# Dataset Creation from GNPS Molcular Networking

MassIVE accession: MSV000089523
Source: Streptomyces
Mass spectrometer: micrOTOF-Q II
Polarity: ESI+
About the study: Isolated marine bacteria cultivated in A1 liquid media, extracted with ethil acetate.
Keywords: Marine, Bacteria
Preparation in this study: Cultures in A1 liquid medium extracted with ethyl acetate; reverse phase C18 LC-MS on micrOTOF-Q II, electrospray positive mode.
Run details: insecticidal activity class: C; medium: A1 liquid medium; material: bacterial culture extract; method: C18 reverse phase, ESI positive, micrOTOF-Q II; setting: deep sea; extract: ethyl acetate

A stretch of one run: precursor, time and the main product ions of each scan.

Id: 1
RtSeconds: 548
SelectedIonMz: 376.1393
m/z,Abund
374.153,28.6
361.084,21.6
360.119,100.0
331.120,15.3
317.125,15.5
299.088,13.1
285.103,14.7
257.092,17.1
130.064,16.5
109.072,33.7

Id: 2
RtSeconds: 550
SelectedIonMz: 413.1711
m/z,Abund
413.175,100.0
394.148,27.2
382.158,28.4
282.106,33.0
277.120,23.8
268.094,28.1
267.088,31.1
147.089,63.4
132.056,22.9
107.047,77.6

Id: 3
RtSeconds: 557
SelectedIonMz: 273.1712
m/z,Abund
273.171,100.0
271.154,10.2
257.117,7.2
256.128,6.4
140.047,7.3
120.077,10.4
106.069,8.4
105.069,27.1
95.081,6.8
92.057,4.8

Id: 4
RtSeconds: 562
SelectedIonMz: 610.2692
m/z,Abund
327.140,2.4
309.125,4.2
285.142,19.9
284.138,100.0
192.067,2.1
150.052,2.5
132.075,2.6
131.067,6.2
130.064,57.9
120.075,2.4

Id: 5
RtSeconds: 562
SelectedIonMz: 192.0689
m/z,Abund
132.053,16.8
131.057,18.0
120.066,23.2
119.054,17.0
117.060,16.6
106.060,18.0
105.062,29.1
104.052,100.0
103.055,92.0
94.019,13.9

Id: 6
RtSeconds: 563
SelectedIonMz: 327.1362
m/z,Abund
309.122,56.6
308.120,31.8
307.114,74.5
150.052,31.4
132.043,36.9
130.064,100.0
106.998,39.4
106.064,29.2
105.057,83.7
104.046,76.7

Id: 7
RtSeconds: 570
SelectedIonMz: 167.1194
m/z,Abund
126.057,17.3
125.072,100.0
124.997,11.4
124.063,21.7
109.066,14.9
97.075,49.4
97.006,17.7
96.061,27.5
95.056,72.9
94.990,11.4

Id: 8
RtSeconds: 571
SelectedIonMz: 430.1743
m/z,Abund
428.314,100.0
428.174,96.3
413.170,32.7
412.166,32.7
342.092,25.1
297.125,50.6
296.129,22.2
263.120,26.7
164.094,40.1
107.043,36.4

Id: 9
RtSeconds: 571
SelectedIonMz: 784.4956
m/z,Abund
784.487,100.0
768.486,11.6
767.473,26.1
498.162,6.4
463.182,6.6
407.116,6.7
368.076,8.0
338.110,7.3
334.132,9.7
273.146,6.7

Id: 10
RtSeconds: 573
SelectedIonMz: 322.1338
m/z,Abund
322.134,100.0
280.124,0.8
264.108,1.1
263.115,4.0
262.112,24.8
123.064,1.2
122.057,1.4
121.076,1.2
108.055,0.6
105.064,0.7

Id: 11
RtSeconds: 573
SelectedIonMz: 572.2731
m/z,Abund
570.185,4.1
569.204,3.7
436.223,22.0
435.224,100.0
412.315,5.7
344.149,8.6
301.121,3.5
295.182,5.0
290.114,3.7
154.087,5.9

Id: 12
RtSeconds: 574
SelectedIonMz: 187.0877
m/z,Abund
144.043,21.3
131.074,20.3
126.040,76.7
118.063,57.9
117.084,23.9
115.052,61.9
109.038,100.0
102.042,61.4
94.023,22.8
91.049,78.2

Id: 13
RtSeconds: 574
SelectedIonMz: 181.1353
m/z,Abund
137.101,8.2
135.095,12.7
122.074,9.2
121.038,13.4
120.046,100.0
115.043,8.6
113.056,13.7
109.085,15.6
106.064,11.8
93.054,8.9

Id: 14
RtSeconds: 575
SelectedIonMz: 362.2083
m/z,Abund
362.207,100.0
360.144,9.8
347.183,15.5
345.113,11.7
344.167,5.3
344.148,4.9
343.121,8.0
307.112,5.7
273.118,3.9
272.121,5.1

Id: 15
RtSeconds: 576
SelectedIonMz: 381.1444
m/z,Abund
381.144,75.3
379.143,6.2
363.141,7.9
319.102,4.4
279.112,21.2
278.106,100.0
260.091,5.7
259.086,6.4
155.059,9.3
129.058,10.7

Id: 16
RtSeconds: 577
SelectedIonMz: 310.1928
m/z,Abund
310.191,100.0
308.104,4.4
293.087,5.7
291.108,5.0
290.103,6.3
275.080,8.1
131.086,8.4
130.038,6.1
116.058,5.2
115.052,4.5

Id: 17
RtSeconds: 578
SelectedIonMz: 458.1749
m/z,Abund
458.173,100.0
456.190,42.8
413.160,9.4
412.163,40.3
394.155,14.6
277.132,12.5
275.117,8.8
265.135,12.9
264.120,10.5
263.118,21.4

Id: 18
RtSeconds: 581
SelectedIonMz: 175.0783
m/z,Abund
160.070,57.4
159.116,29.7
147.065,46.5
120.090,32.7
112.012,53.5
105.065,76.2
104.058,100.0
103.052,98.0
96.048,35.6
92.026,35.6

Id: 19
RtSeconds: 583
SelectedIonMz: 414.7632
m/z,Abund
413.179,32.4
412.315,55.7
399.182,13.0
397.152,14.4
341.137,17.4
328.109,100.0
325.110,16.2
323.105,15.1
131.074,17.9
98.091,16.0

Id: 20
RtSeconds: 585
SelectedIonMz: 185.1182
m/z,Abund
126.040,79.9
113.051,31.8
112.033,50.0
110.060,31.2
109.072,33.1
107.085,100.0
105.063,52.0
102.052,32.5
99.017,37.0
93.066,53.9

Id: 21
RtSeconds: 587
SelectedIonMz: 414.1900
m/z,Abund
414.186,100.0
412.312,38.7
396.153,7.2
384.137,7.3
328.108,29.8
305.127,6.4
289.086,8.6
272.162,7.0
271.164,20.8
117.052,14.0

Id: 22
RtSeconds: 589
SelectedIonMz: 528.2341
m/z,Abund
526.144,6.6
396.162,9.3
287.156,16.1
286.153,100.0
243.085,10.4
216.080,3.8
172.088,9.8
131.068,6.8
130.066,78.2
111.046,3.5

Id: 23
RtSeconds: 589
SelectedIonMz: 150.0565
m/z,Abund
107.045,35.0
106.067,58.3
105.068,100.0
103.008,12.6

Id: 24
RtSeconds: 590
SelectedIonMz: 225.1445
m/z,Abund
154.067,6.2
150.057,12.7
133.047,6.5
132.045,100.0
130.064,10.9
122.060,8.9
120.042,15.1
105.034,48.2
104.049,21.5
103.052,16.3

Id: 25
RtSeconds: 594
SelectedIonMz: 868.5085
m/z,Abund
868.504,73.8
855.518,100.0
851.507,93.5
531.197,52.3
516.266,54.2
420.118,67.3
407.149,66.4
398.153,58.9
312.117,66.4
280.098,55.1

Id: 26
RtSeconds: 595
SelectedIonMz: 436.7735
m/z,Abund
435.181,100.0
418.182,52.8
406.132,26.1
347.112,25.8
306.144,96.1
299.116,27.0
282.142,34.1
277.088,28.8
264.104,25.8
105.064,26.7

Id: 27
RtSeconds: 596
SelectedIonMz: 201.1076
m/z,Abund
145.110,36.2
133.059,44.0
130.071,42.2
126.072,41.4
117.047,38.8
116.063,38.8
107.059,100.0
105.068,50.9
100.065,39.6
91.049,76.7

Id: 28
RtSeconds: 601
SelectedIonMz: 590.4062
m/z,Abund
590.404,100.0
588.387,3.0
588.241,3.4
574.234,2.2
462.178,2.2
415.346,2.0
373.142,1.8
371.110,2.0
298.083,2.2
290.101,2.2

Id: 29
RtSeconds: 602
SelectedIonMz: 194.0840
m/z,Abund
148.076,39.3
131.067,10.7
130.064,100.0
120.077,12.3
119.068,8.1
118.065,7.8
106.063,30.1
103.051,50.5
101.021,8.0
94.061,33.3

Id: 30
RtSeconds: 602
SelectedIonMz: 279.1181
m/z,Abund
277.154,66.0
264.094,66.7
150.036,100.0
130.061,93.6
124.028,68.8
118.060,68.8
117.059,73.7
106.059,65.3
103.056,68.8
94.067,83.7

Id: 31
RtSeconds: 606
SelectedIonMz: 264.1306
m/z,Abund
264.128,100.0
196.067,10.6
148.063,10.0
133.041,5.3
123.065,25.6
122.058,27.7
121.049,16.3
108.046,5.9
96.052,6.5
94.037,5.8

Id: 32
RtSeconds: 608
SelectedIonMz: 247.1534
m/z,Abund
121.089,4.8
120.080,100.0
118.062,5.5
117.069,5.6
115.053,4.8
113.034,15.3
105.068,7.3
104.054,6.3
103.052,81.3
91.052,17.4

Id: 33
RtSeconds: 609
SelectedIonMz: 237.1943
m/z,Abund
132.045,70.6
130.064,17.2
119.088,22.5
116.048,19.7
109.097,38.8
105.066,66.9
104.047,61.8
103.050,24.8
98.056,100.0
91.054,36.3

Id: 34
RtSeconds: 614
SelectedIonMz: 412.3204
m/z,Abund
412.322,100.0
410.311,2.5
410.181,2.7
397.134,1.8
396.285,2.3
393.120,1.9
392.161,2.0
376.138,1.8
279.157,2.2
148.034,1.7

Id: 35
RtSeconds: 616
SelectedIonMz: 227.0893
m/z,Abund
227.086,27.2
157.074,26.1
156.063,30.7
155.059,41.3
131.050,53.0
130.063,41.5
129.041,19.3
128.047,51.5
114.090,18.7
103.050,100.0

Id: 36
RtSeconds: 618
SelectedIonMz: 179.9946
m/z,Abund
139.087,81.6
138.076,68.9
111.088,29.7
110.081,59.0
109.074,100.0
109.011,36.4
107.049,35.0
95.990,28.3
95.053,39.9
94.061,30.0

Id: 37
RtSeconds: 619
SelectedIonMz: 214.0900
m/z,Abund
151.104,41.9
141.060,42.6
130.058,46.5
129.055,56.6
128.058,62.8
119.047,45.0
117.050,53.5
116.057,100.0
115.047,51.2
95.067,72.9

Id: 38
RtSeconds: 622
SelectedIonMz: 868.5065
m/z,Abund
868.509,100.0
567.422,13.2
502.262,13.4
471.154,13.2
441.151,17.1
399.358,11.0
383.127,15.1
335.089,16.0
322.094,14.5
321.086,32.7

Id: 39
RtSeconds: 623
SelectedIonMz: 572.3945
m/z,Abund
572.393,100.0
570.366,4.1
570.211,4.5
436.233,4.2
435.226,13.1
396.324,4.3
322.090,16.9
321.087,49.0
304.082,4.8
303.077,11.7

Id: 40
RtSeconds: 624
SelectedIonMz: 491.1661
m/z,Abund
491.166,70.9
489.184,11.9
475.158,16.7
474.160,29.6
473.159,61.9
457.149,10.4
456.146,22.9
455.145,100.0
437.138,11.7
359.166,9.3

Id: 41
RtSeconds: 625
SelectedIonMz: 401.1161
m/z,Abund
401.121,100.0
399.332,5.5
399.134,5.5
398.335,1.7
385.113,1.7
383.146,3.0
382.139,2.4
301.108,2.2
265.089,1.9
258.115,1.8

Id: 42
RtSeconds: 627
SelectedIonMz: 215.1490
m/z,Abund
129.069,65.1
128.064,31.8
119.081,24.5
118.063,31.2
117.062,36.4
116.058,47.0
115.054,93.9
105.070,100.0
104.055,31.2
91.050,38.2

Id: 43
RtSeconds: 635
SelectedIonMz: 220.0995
m/z,Abund
130.063,40.9
129.061,35.0
128.060,100.0
117.063,40.7
115.051,32.6
105.038,29.6
104.045,34.8
103.050,47.6
98.053,46.4
91.049,40.9

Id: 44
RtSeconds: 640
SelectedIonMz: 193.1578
m/z,Abund
146.067,28.3
130.062,47.1
120.082,28.9
119.069,27.8
107.067,31.0
105.070,36.9
103.049,54.0
102.036,38.0
93.056,62.5
91.049,100.0

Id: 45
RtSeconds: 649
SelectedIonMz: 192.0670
m/z,Abund
173.119,55.1
162.083,40.8
159.089,36.7
150.062,49.0
118.057,41.8
115.053,40.8
108.070,59.2
106.066,30.6
95.079,100.0
94.060,40.8

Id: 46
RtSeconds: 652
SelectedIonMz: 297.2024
m/z,Abund
297.203,26.0
295.188,36.1
280.119,19.3
279.113,100.0
261.104,2.5
130.065,13.5
118.064,5.8
106.063,5.7
105.066,2.8
103.052,5.3

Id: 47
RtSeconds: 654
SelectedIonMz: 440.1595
m/z,Abund
440.161,25.5
438.185,4.4
356.105,4.7
268.100,5.1
267.110,12.0
266.106,100.0
134.041,5.6
130.063,2.1

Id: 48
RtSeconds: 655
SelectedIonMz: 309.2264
m/z,Abund
307.285,4.2
307.191,4.0
305.084,4.5
293.142,4.3
279.156,100.0
266.110,5.0
265.068,4.0
264.103,5.4
118.060,3.9
105.032,4.2

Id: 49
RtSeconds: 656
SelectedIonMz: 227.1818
m/z,Abund
155.067,16.9
154.159,19.2
154.063,16.5
130.058,13.1
128.057,8.8
115.052,100.0
114.091,53.2
98.090,9.2
95.054,11.2
86.093,15.7

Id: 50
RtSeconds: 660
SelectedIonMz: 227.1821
m/z,Abund
182.151,9.0
154.160,45.9
127.060,10.5
126.086,11.9
115.054,74.1
114.091,100.0
113.036,39.6
108.077,13.7
105.028,10.9
98.095,22.4

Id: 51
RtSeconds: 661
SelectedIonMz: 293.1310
m/z,Abund
291.098,100.0
261.101,49.6
260.155,65.9
144.082,55.0
132.047,61.2
128.057,53.5
124.112,47.3
120.045,60.5
118.063,62.0
111.046,51.9

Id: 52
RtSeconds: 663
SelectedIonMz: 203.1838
m/z,Abund
129.056,21.3
121.104,26.1
115.052,20.7
109.101,18.3
107.082,33.8
106.069,31.3
105.071,100.0
103.048,15.5
95.085,25.1
91.054,42.5

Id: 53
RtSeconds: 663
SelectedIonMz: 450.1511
m/z,Abund
450.149,100.0
448.174,4.3
432.158,2.8
415.194,3.0
408.295,5.2
407.291,17.8
406.289,74.8
404.141,2.7
127.029,4.6
105.068,3.8

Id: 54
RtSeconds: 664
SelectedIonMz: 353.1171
m/z,Abund
336.128,18.3
335.116,33.6
308.115,12.9
307.115,100.0
306.113,15.3
305.118,37.6
112.077,12.8
108.048,17.6
106.999,37.3
100.071,12.0

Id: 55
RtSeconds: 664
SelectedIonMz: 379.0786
m/z,Abund
377.164,100.0
363.132,75.1
362.149,75.5
361.145,73.9
360.143,71.8
345.131,84.5
332.075,62.0
331.106,63.2
317.069,64.5
105.069,78.3

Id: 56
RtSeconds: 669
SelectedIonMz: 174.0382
m/z,Abund
134.021,16.8
130.070,21.4
129.052,38.8
127.031,26.5
121.003,16.8
116.047,20.9
115.033,27.5
114.030,19.9
103.059,36.2
102.042,100.0

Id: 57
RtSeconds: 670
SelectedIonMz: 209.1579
m/z,Abund
140.041,42.8
124.068,27.8
119.084,67.0
115.053,100.0
107.086,44.3
101.036,28.3
98.054,51.0
97.060,35.1
95.056,57.2
91.053,64.5

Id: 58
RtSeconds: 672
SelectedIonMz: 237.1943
m/z,Abund
150.053,12.2
133.096,8.3
132.044,100.0
127.105,11.5
123.109,7.6
109.068,12.9
107.084,22.5
105.052,22.2
104.048,23.1
91.051,10.4

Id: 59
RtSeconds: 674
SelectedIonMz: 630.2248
m/z,Abund
630.226,100.0
628.232,2.9
627.219,2.7
475.167,7.7
444.207,3.8
443.201,8.7
414.336,3.1
393.201,9.7
383.166,3.7
123.076,26.3

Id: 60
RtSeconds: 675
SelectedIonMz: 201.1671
m/z,Abund
155.059,27.6
132.069,35.2
131.065,54.2
129.046,25.6
128.053,71.9
116.068,30.7
115.064,25.6
105.065,100.0
95.070,27.1
91.050,46.7
